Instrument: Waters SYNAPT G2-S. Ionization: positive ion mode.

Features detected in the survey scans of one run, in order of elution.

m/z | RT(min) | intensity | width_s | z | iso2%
263.051 | 0.08 | 3.2e2 | 1 | - | -
147.008 | 0.09 | 2.6e2 | 1 | - | -
125.106 | 0.11 | 2.5e2 | 3 | - | -
263.053 | 0.16 | 2.6e2 | 2 | - | -
171.150 | 0.18 | 3.1e2 | 2 | - | -
171.147 | 0.22 | 2.9e2 | 2 | - | -
291.133 | 0.27 | 3.3e2 | 1 | - | -
230.048 | 0.31 | 3.1e2 | 1 | - | -
147.010 | 0.31 | 5.1e2 | 3 | - | -
147.008 | 0.32 | 2.9e2 | 1 | - | -
171.108 | 0.35 | 2.9e2 | 3 | - | -
171.147 | 0.37 | 2.5e2 | 3 | - | -
279.091 | 0.38 | 3.0e2 | 3 | - | -
230.049 | 0.43 | 3.1e2 | 1 | - | -
147.009 | 0.49 | 4.1e2 | 1 | - | -
279.089 | 0.52 | 2.7e2 | 1 | - | -
291.134 | 0.53 | 2.7e2 | 6 | - | -
230.049 | 0.58 | 2.7e2 | 2 | - | -
194.116 | 0.63 | 2.6e2 | 1 | - | -
147.008 | 0.63 | 3.6e2 | 2 | - | -
230.049 | 0.77 | 3.1e2 | 2 | - | -
171.147 | 0.77 | 3.1e2 | 1 | - | -
147.009 | 0.78 | 4.5e2 | 3 | - | -
230.051 | 0.87 | 3.3e2 | 2 | - | -
171.112 | 0.87 | 4.7e2 | 3 | - | -
147.009 | 0.95 | 4.3e2 | 3 | - | -
291.133 | 0.96 | 3.2e2 | 4 | - | -
279.090 | 0.96 | 2.5e2 | 5 | - | -
171.147 | 0.98 | 2.8e2 | 1 | - | -
263.050 | 0.99 | 2.8e2 | 1 | - | -
125.106 | 1.08 | 3.3e2 | 3 | - | -
230.051 | 1.12 | 2.7e2 | 1 | - | -
263.053 | 1.19 | 2.7e2 | 2 | - | -
291.134 | 1.22 | 2.7e2 | 2 | - | -
230.049 | 1.27 | 2.5e2 | 8 | - | -
291.133 | 1.36 | 3.1e2 | 2 | - | -
263.052 | 1.40 | 2.9e2 | 1 | - | -
319.127 | 1.44 | 2.7e2 | 2 | - | -
480.242 | 1.44 | 3.1e2 | 2 | - | -
532.300 | 1.44 | 2.9e2 | 1 | - | -
